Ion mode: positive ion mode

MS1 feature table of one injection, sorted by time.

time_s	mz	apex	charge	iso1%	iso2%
912	113.019	8.1e0	-	-	-
913	103.962	1.6e1	-	-	-
913	928.295	1.2e1	-	-	-
913	482.834	1.0e1	-	-	-
913	339.359	5.3e0	-	-	-
915	684.211	1.0e1	-	-	-
915	103.091	6.1e0	-	-	-
915	116.974	5.0e0	-	-	-
916	183.968	1.3e1	-	-	-
916	106.910	8.8e0	-	-	-
916	128.033	7.6e0	-	-	-
917	927.273	1.5e1	-	-	-
917	440.369	1.5e1	-	-	-
917	522.145	1.2e1	-	-	-
917	174.969	8.3e0	-	-	-
917	480.437	5.1e0	-	-	-
918	791.264	9.1e0	-	-	-
918	556.463	9.1e0	-	-	-
918	443.349	6.1e0	-	-	-
919	244.894	1.3e1	-	-	-
920	554.473	9.1e0	-	-	-
921	170.103	1.6e1	-	-	-
921	153.132	1.0e1	-	-	-
921	768.599	9.1e0	-	-	-
921	137.966	6.7e0	-	-	-
922	102.095	1.9e1	-	-	-
922	282.283	1.7e1	-	-	-
922	102.132	1.1e1	-	-	-
922	615.502	9.1e0	-	-	-
922	100.463	4.1e0	-	-	-
922	154.972	4.1e0	-	-	-
923	102.508	1.1e1	-	-	-
923	760.599	1.1e1	-	-	-
924	663.464	8.1e0	-	-	-
924	664.509	7.1e0	-	-	-
924	118.961	5.1e0	-	-	-
925	103.958	1.4e1	-	-	-
925	142.993	1.1e1	-	-	-
925	438.385	9.1e0	-	-	-
925	112.972	6.1e0	-	-	-
925	112.086	4.2e0	-	-	-
925	814.202	3.0e0	-	-	-
926	659.532	1.1e1	-	-	-
926	109.518	5.1e0	-	-	-
926	103.087	4.1e0	-	-	-
927	144.986	1.1e1	-	-	-
927	284.912	1.0e1	-	-	-
927	380.346	7.1e0	-	-	-
927	119.963	7.1e0	-	-	-
927	194.129	3.0e0	-	-	-
928	716.209	1.3e1	-	-	-
928	468.392	1.1e1	-	-	-
928	246.895	8.1e0	-	-	-
928	473.233	4.0e0	-	-	-
929	135.975	1.4e1	-	-	-
929	241.892	1.1e1	-	-	-
929	183.969	1.1e1	-	-	-
929	392.298	1.1e1	-	-	-
930	927.281	1.7e1	-	-	-
930	396.336	1.2e1	-	-	-
930	111.521	9.4e0	-	-	-
930	611.197	9.1e0	-	-	-
930	449.362	6.1e0	-	-	-
930	100.092	6.1e0	-	-	-
932	101.970	1.5e1	-	-	-
932	100.961	7.8e0	-	-	-
932	146.980	7.1e0	-	-	-
932	136.070	3.0e0	-	-	-
933	102.511	7.6e0	-	-	-
933	137.971	6.1e0	-	-	-
934	379.316	1.0e1	-	-	-
934	108.521	7.1e0	-	-	-
935	228.202	1.4e1	-	-	-
935	427.385	1.4e1	-	-	-
935	528.431	1.3e1	-	-	-
935	421.358	8.1e0	-	-	-
935	663.499	6.5e0	-	-	-
935	122.090	5.1e0	-	-	-
936	498.398	1.0e1	-	-	-
937	284.921	1.3e1	-	-	-
937	538.181	1.1e1	-	-	-
937	136.023	1.0e1	-	-	-
938	429.413	1.8e1	-	-	-
938	236.176	1.0e1	-	-	-
938	108.909	9.1e0	-	-	-
939	282.285	1.6e1	-	-	-
940	927.268	1.4e1	-	-	-
940	102.133	1.3e1	-	-	-
940	571.486	1.2e1	-	-	-
940	124.090	8.1e0	-	-	-
940	686.213	5.1e0	-	-	-
941	371.319	1.2e1	-	-	-
941	144.986	1.0e1	-	-	-
942	170.102	1.6e1	-	-	-
942	454.388	1.1e1	-	-	-
942	575.412	7.1e0	-	-	-
942	428.395	4.1e0	-	-	-
942	128.040	4.1e0	-	-	-
944	141.001	1.9e1	-	-	-
944	746.593	1.3e1	-	-	-
944	572.460	1.0e1	-	-	-
944	279.171	6.1e0	-	-	-
944	586.462	5.1e0	-	-	-
944	343.815	5.1e0	-	-	-
945	702.550	1.3e1	-	-	-
945	685.227	8.1e0	-	-	-
945	378.359	5.1e0	-	-	-
946	171.153	1.4e1	-	-	-
946	156.994	6.1e0	-	-	-
946	673.542	4.1e0	-	-	-
947	684.225	9.1e0	-	-	-
947	249.190	8.8e0	-	-	-
947	108.519	5.8e0	-	-	-
947	153.134	5.7e0	-	-	-
947	217.103	4.1e0	-	-	-
948	440.369	1.7e1	-	-	-
948	108.912	1.1e1	-	-	-
948	659.538	9.1e0	-	-	-
948	113.967	8.1e0	-	-	-
948	333.304	3.0e0	-	-	-
949	112.018	1.3e1	-	-	-
949	612.206	1.3e1	-	-	-
950	136.027	1.4e1	-	-	-
950	538.187	1.3e1	1	55	-
950	133.981	1.2e1	-	-	-
951	527.430	1.0e1	-	-	-
952	392.302	1.2e1	-	-	-
953	485.413	1.0e1	-	-	-
953	398.229	3.0e0	-	-	-
954	139.994	1.0e1	-	-	-
954	615.510	8.1e0	-	-	-
954	242.293	4.1e0	-	-	-
955	101.971	1.2e1	-	-	-
955	380.351	6.1e0	-	-	-
956	610.192	1.6e1	-	-	-
956	385.363	1.2e1	-	-	-
959	438.390	1.7e1	-	-	-
959	144.987	1.4e1	-	-	-
959	102.130	1.3e1	-	-	-
959	149.026	1.3e1	-	-	-
959	184.988	1.1e1	-	-	-
959	101.010	1.0e1	-	-	-
959	406.943	1.0e1	-	-	-
959	483.427	8.1e0	-	-	-
959	142.994	7.1e0	-	-	-
960	440.368	1.8e1	-	-	-
960	113.964	7.1e0	-	-	-
960	103.089	7.1e0	-	-	-
961	103.962	9.1e0	-	-	-
961	311.217	4.1e0	-	-	-
963	482.412	1.8e1	-	-	-
963	746.578	7.1e0	-	-	-
963	183.970	3.0e0	-	-	-
964	685.237	5.1e0	-	-	-
964	102.511	5.1e0	-	-	-
964	426.412	4.1e0	-	-	-
964	519.169	2.0e0	-	-	-
965	538.171	1.6e1	-	-	-
965	454.375	1.0e1	-	-	-
965	297.242	7.1e0	-	-	-
965	371.330	5.1e0	-	-	-
965	185.986	3.0e0	-	-	-
965	100.982	2.0e0	-	-	-
966	537.179	1.8e1	-	-	-
966	282.289	1.2e1	-	-	-
966	612.185	9.8e0	-	-	-
966	485.400	8.1e0	-	-	-
966	153.125	4.1e0	-	-	-
967	527.445	1.0e1	-	-	-
967	101.967	7.9e0	-	-	-
967	182.196	4.1e0	-	-	-
968	141.992	5.5e0	-	-	-
968	171.105	3.0e0	-	-	-
968	620.455	2.0e0	-	-	-
968	378.270	2.0e0	-	-	-
969	182.966	1.7e1	-	-	-
969	102.133	1.5e1	-	-	-
969	195.128	6.1e0	-	-	-
969	286.911	3.0e0	-	-	-
970	483.399	3.0e0	-	-	-
971	228.205	1.8e1	-	-	-
971	537.188	1.7e1	-	-	-
971	611.192	1.1e1	-	-	-
971	115.970	1.1e1	-	-	-
971	103.089	8.1e0	-	-	-
971	424.377	6.1e0	-	-	-
971	244.898	4.1e0	-	-	-
972	187.132	8.1e0	-	-	-
972	286.911	3.0e0	-	-	-
972	411.365	3.0e0	-	-	-
972	101.794	2.0e0	-	-	-
972	125.116	2.0e0	-	-	-
973	106.909	1.1e1	-	-	-
973	343.821	2.0e0	-	-	-
974	384.355	1.9e1	-	-	-
974	105.959	8.1e0	-	-	-
974	199.193	8.1e0	-	-	-
974	408.945	7.0e0	-	-	-
974	114.095	6.1e0	-	-	-
974	352.317	6.1e0	-	-	-
974	101.974	5.6e0	-	-	-
975	124.091	6.1e0	-	-	-
975	659.542	3.0e0	-	-	-
976	366.331	6.1e0	-	-	-
977	242.291	5.1e0	-	-	-
977	240.276	3.0e0	-	-	-
978	272.286	6.9e0	-	-	-
978	105.955	5.1e0	-	-	-
978	143.003	5.1e0	-	-	-
979	170.099	1.6e1	-	-	-
979	614.502	1.5e1	-	-	-
979	174.136	5.9e0	-	-	-
979	182.196	3.0e0	-	-	-
979	629.562	2.0e0	-	-	-
980	335.293	7.2e0	-	-	-
980	139.993	6.1e0	-	-	-
981	392.291	8.1e0	-	-	-
983	236.172	7.1e0	-	-	-
983	455.371	2.0e0	-	-	-
984	111.021	1.4e1	-	-	-
984	117.961	7.1e0	-	-	-
984	101.965	6.9e0	-	-	-
984	489.339	2.0e0	-	-	-
985	103.962	1.4e1	-	-	-
985	526.445	1.2e1	-	-	-
985	396.347	7.1e0	-	-	-
985	112.018	4.1e0	-	-	-
985	150.026	3.0e0	-	-	-
986	610.202	1.0e1	-	-	-
987	102.073	1.2e1	-	-	-
987	499.415	2.0e0	-	-	-
989	142.102	1.6e1	-	-	-
989	108.909	1.5e1	-	-	-
989	136.026	1.0e1	-	-	-
989	184.991	7.1e0	-	-	-
989	133.983	4.1e0	-	-	-
991	536.192	1.0e1	-	-	-
992	284.306	9.1e0	-	-	-
992	145.959	6.1e0	-	-	-
995	171.156	1.2e1	-	-	-
995	101.008	4.1e0	-	-	-
995	172.159	3.0e0	-	-	-
995	156.137	2.0e0	-	-	-
997	149.935	1.9e1	-	-	-
997	153.144	2.0e0	-	-	-
998	105.957	9.1e0	-	-	-
1001	140.997	5.1e0	-	-	-
1004	108.908	9.1e0	-	-	-
1005	146.986	1.3e1	-	-	-
1005	105.960	7.1e0	-	-	-
1009	144.984	1.1e1	-	-	-
1009	106.913	5.7e0	-	-	-
1011	199.190	3.0e0	-	-	-
1013	236.971	6.1e0	-	-	-
1014	170.106	5.1e0	-	-	-
1014	519.139	3.0e0	-	-	-
1014	101.968	2.0e0	-	-	-
1015	539.191	1.1e1	-	-	-
1016	541.178	4.1e0	-	-	-
1017	190.994	4.1e0	-	-	-
1020	136.028	2.0e0	-	-	-
1021	146.984	1.4e1	-	-	-
1021	124.087	4.6e0	-	-	-
1023	291.263	4.1e0	-	-	-
1023	130.159	3.0e0	-	-	-
1024	142.101	1.3e1	-	-	-
1030	187.135	4.1e0	-	-	-
1031	236.966	1.2e1	-	-	-
1031	145.960	3.0e0	-	-	-
1033	103.959	1.7e1	-	-	-
1033	108.907	8.1e0	-	-	-
1033	136.025	4.1e0	-	-	-
1035	391.290	8.1e0	-	-	-
1035	103.137	3.0e0	-	-	-
1036	106.914	7.1e0	-	-	-
1038	149.937	1.6e1	-	-	-
1039	188.968	2.0e0	-	-	-
1044	338.341	7.1e0	-	-	-
1045	103.096	5.1e0	-	-	-
1049	684.224	1.8e1	-	-	-
1049	100.077	5.1e0	-	-	-
1049	610.187	5.1e0	-	-	-
1049	120.061	4.1e0	-	-	-
1050	236.970	9.3e0	-	-	-
1051	171.147	7.0e0	-	-	-
1053	103.959	1.3e1	-	-	-
1053	105.959	5.6e0	-	-	-
1054	146.982	7.0e0	-	-	-
1055	111.098	8.1e0	-	-	-
1055	108.909	5.1e0	-	-	-
1056	115.093	3.0e0	-	-	-
1056	424.381	2.0e0	-	-	-
1056	158.157	2.0e0	-	-	-
1057	170.100	5.9e0	-	-	-
1059	234.972	1.6e1	-	-	-
1060	128.960	5.1e0	-	-	-
1061	782.206	1.1e1	-	-	-
1061	531.402	7.1e0	-	-	-
1061	402.306	4.1e0	-	-	-
1062	313.246	1.1e1	-	-	-
1062	445.326	1.0e1	-	-	-
1062	173.083	5.1e0	-	-	-
1063	106.910	7.1e0	-	-	-
1063	658.521	5.1e0	-	-	-
1063	611.222	3.0e0	-	-	-
1065	124.091	1.1e1	-	-	-
1066	514.892	1.3e1	-	-	-
1066	734.832	1.1e1	-	-	-
1075	425.808	1.6e1	-	-	-
1076	218.875	1.9e1	-	-	-
1077	712.580	1.8e1	-	-	-
1077	101.942	1.4e1	-	-	-
1077	208.426	1.0e1	-	-	-
1078	163.946	1.6e1	-	-	-
1078	556.718	1.3e1	-	-	-
1079	497.701	1.5e1	-	-	-
1079	698.575	1.4e1	-	-	-
1079	127.458	1.4e1	-	-	-
1079	236.950	1.2e1	-	-	-
1080	746.533	1.5e1	-	-	-
1081	661.591	1.7e1	-	-	-
1081	663.572	1.4e1	-	-	-
1081	810.465	1.2e1	-	-	-
1081	737.543	1.2e1	-	-	-
1082	732.546	1.3e1	-	-	-
1084	543.657	1.4e1	-	-	-
1084	855.455	1.1e1	-	-	-
1085	252.862	1.3e1	-	-	-
1086	659.580	1.3e1	-	-	-
1086	689.558	1.0e1	-	-	-
1087	135.976	1.1e1	-	-	-
1087	811.492	1.1e1	-	-	-
1089	546.662	1.8e1	-	-	-
1089	522.688	1.7e1	-	-	-
1089	110.980	1.5e1	-	-	-
1089	543.667	1.3e1	-	-	-
1090	380.849	1.5e1	-	-	-
1091	438.780	1.3e1	-	-	-
1092	262.865	1.8e1	-	-	-
1092	133.980	1.8e1	-	-	-
1092	689.573	7.1e0	-	-	-
1094	178.998	1.1e1	-	-	-
1095	707.589	7.4e0	-	-	-
1096	383.851	1.3e1	-	-	-
1096	144.965	7.1e0	-	-	-
1096	392.908	6.1e0	-	-	-
1097	100.960	1.1e1	-	-	-
1099	125.970	1.8e1	-	-	-
1099	163.945	1.1e1	-	-	-
1099	339.819	7.9e0	-	-	-
1099	551.670	7.7e0	-	-	-
1099	109.970	7.1e0	-	-	-
1100	142.995	1.8e1	-	-	-
1100	574.648	6.1e0	-	-	-
1101	133.977	1.7e1	-	-	-
1101	657.596	6.1e0	-	-	-
1101	517.678	6.1e0	-	-	-
1102	439.782	1.4e1	-	-	-
1102	543.655	8.1e0	-	-	-
1104	403.745	1.7e1	-	-	-
1105	291.834	1.6e1	-	-	-
1105	142.963	1.6e1	-	-	-
1105	341.824	1.2e1	-	-	-
1105	589.664	7.1e0	-	-	-
1105	101.509	6.1e0	-	-	-
1106	137.966	1.6e1	-	-	-
1106	147.957	1.5e1	-	-	-
1106	124.959	1.3e1	-	-	-
1106	102.967	5.1e0	-	-	-
1107	412.795	9.1e0	-	-	-
1108	401.755	1.5e1	-	-	-
1109	444.769	1.6e1	-	-	-
1109	339.828	8.1e0	-	-	-
1109	566.701	6.1e0	-	-	-
1110	461.740	5.1e0	-	-	-
1111	147.952	1.7e1	-	-	-
1111	159.965	1.4e1	-	-	-
1111	445.766	1.3e1	-	-	-
1111	548.659	1.3e1	-	-	-
1111	276.865	5.1e0	-	-	-
1112	137.970	1.5e1	-	-	-
1112	146.954	1.1e1	-	-	-
1113	126.975	9.1e0	-	-	-
1114	382.847	1.3e1	-	-	-
1114	236.947	9.1e0	-	-	-
1115	135.946	1.0e1	-	-	-
1118	300.872	1.8e1	-	-	-
1118	147.958	1.5e1	-	-	-
1118	137.970	1.3e1	-	-	-
1118	109.970	9.1e0	-	-	-
1118	331.856	7.1e0	-	-	-
1119	263.823	9.1e0	-	-	-
1119	124.965	7.1e0	-	-	-
1120	256.859	8.1e0	-	-	-
1121	289.834	1.4e1	-	-	-
1122	291.896	9.1e0	-	-	-
1122	272.886	6.1e0	-	-	-
1123	108.965	1.4e1	-	-	-
1123	429.756	4.1e0	-	-	-
1124	159.966	1.7e1	-	-	-
